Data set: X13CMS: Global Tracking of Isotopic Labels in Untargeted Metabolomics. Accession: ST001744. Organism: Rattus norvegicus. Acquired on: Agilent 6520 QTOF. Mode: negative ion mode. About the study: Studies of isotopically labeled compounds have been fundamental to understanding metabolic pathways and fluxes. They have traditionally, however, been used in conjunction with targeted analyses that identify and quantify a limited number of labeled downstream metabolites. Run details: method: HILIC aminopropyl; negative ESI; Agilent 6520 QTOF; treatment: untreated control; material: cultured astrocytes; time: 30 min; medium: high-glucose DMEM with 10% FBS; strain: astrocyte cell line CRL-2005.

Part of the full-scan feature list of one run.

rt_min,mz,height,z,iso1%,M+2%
21.81,650.494,3.5e3,1,44,-
21.81,822.379,2.4e3,-,-,-
21.82,340.734,5.0e3,-,-,-
21.82,652.492,4.7e3,-,-,-
21.82,654.487,2.9e3,-,-,-
21.82,710.450,2.8e3,1,37,73
21.84,606.520,4.1e3,-,-,-
21.84,840.347,3.8e3,-,-,-
21.86,536.574,7.2e3,-,-,-
21.86,842.342,5.0e3,-,-,-
21.86,598.530,2.4e3,-,-,-
21.87,594.532,8.0e3,-,-,-
21.87,538.571,4.1e3,-,-,-
21.87,480.613,3.1e3,-,-,-
21.89,342.732,9.2e3,-,-,-
21.89,534.577,8.8e3,-,-,-
21.89,664.470,2.7e3,-,-,-
21.90,478.616,6.0e3,-,-,-
21.90,858.316,4.3e3,-,-,-
21.90,414.667,3.0e3,-,-,-
21.90,614.494,2.7e3,-,-,-
21.92,474.622,7.4e3,-,-,-
21.92,728.418,2.5e3,-,-,-
21.93,288.767,7.1e3,-,-,-
21.93,666.467,3.6e3,1,32,109
21.93,726.423,2.8e3,-,-,-
21.95,416.664,6.8e3,-,-,-
21.95,420.658,4.9e3,-,-,-
21.95,606.511,4.6e3,-,-,-
21.97,476.618,8.6e3,-,-,-
21.97,856.319,3.3e3,-,-,-
21.97,862.311,3.3e3,-,-,-
21.97,472.624,3.1e3,-,-,-
21.97,670.462,2.8e3,-,-,-
21.98,550.551,7.6e3,-,-,-
21.98,608.510,7.4e3,1,15,99
21.98,612.503,4.6e3,-,-,-
21.98,742.397,2.8e3,-,-,-
22.00,358.705,7.7e3,-,-,-
22.00,418.660,7.3e3,-,-,-
22.00,860.315,4.3e3,-,-,-
22.00,638.478,2.8e3,1,47,-
22.00,644.463,2.6e3,-,-,-
22.01,682.443,3.3e3,-,-,-
22.03,224.818,7.7e3,-,-,-
22.03,548.554,5.8e3,-,-,-
22.03,554.546,4.0e3,-,-,-
22.03,686.438,2.8e3,-,-,-
22.04,490.595,7.0e3,-,-,-
22.04,874.290,4.0e3,-,-,-
22.04,894.261,3.0e3,-,-,-
22.04,872.293,2.9e3,-,-,-
22.06,226.815,1.0e4,-,-,-
22.06,876.289,4.1e3,-,-,-
22.06,684.440,4.0e3,-,-,-
22.06,878.287,3.1e3,-,-,-
22.06,630.481,2.8e3,-,-,-
22.06,488.598,2.5e3,-,-,-
22.08,622.486,4.2e3,-,-,-
22.09,552.548,7.2e3,-,-,-
22.11,212.019,8.3e3,-,-,-
22.11,434.635,7.2e3,-,-,-
22.11,624.484,6.5e3,-,-,-
22.11,494.590,6.3e3,-,-,-
22.11,356.708,4.0e3,-,-,-
22.12,492.592,8.2e3,-,-,-
22.12,362.700,3.4e3,-,-,-
22.12,892.262,3.4e3,-,-,-
22.12,698.418,3.2e3,-,-,-
22.14,626.481,6.7e3,-,-,-
22.14,628.478,4.3e3,-,-,-
22.14,716.402,2.4e3,-,-,-
22.15,190.038,8.6e3,1,13,37
22.15,580.513,2.9e3,-,-,-
22.15,430.640,2.9e3,-,-,-
22.15,888.269,2.5e3,-,-,-
22.15,758.371,2.4e3,-,-,-
22.17,164.037,8.8e3,-,-,-
22.17,360.702,7.0e3,-,-,-
22.20,228.812,6.5e3,-,-,-
22.22,568.522,6.5e3,-,-,-
22.22,496.588,3.2e3,-,-,-
22.23,700.415,3.4e3,-,-,-
22.23,702.413,2.9e3,-,-,-
22.25,566.525,7.1e3,-,-,-
22.25,890.265,3.3e3,-,-,-
22.25,910.236,2.5e3,-,-,-
22.26,642.455,5.4e3,-,-,-
22.26,564.529,4.9e3,-,-,-
22.26,714.394,2.8e3,-,-,-
22.26,906.239,2.8e3,-,-,-
22.26,598.488,2.4e3,-,-,-
22.28,432.637,6.4e3,-,-,-
22.29,298.750,1.2e4,-,-,-
22.29,156.990,7.8e3,-,-,-
22.29,436.632,5.0e3,-,-,-
22.29,638.462,3.7e3,-,-,-
22.29,718.388,2.5e3,-,-,-
22.33,132.946,9.2e3,-,-,-
22.33,506.570,6.2e3,-,-,-
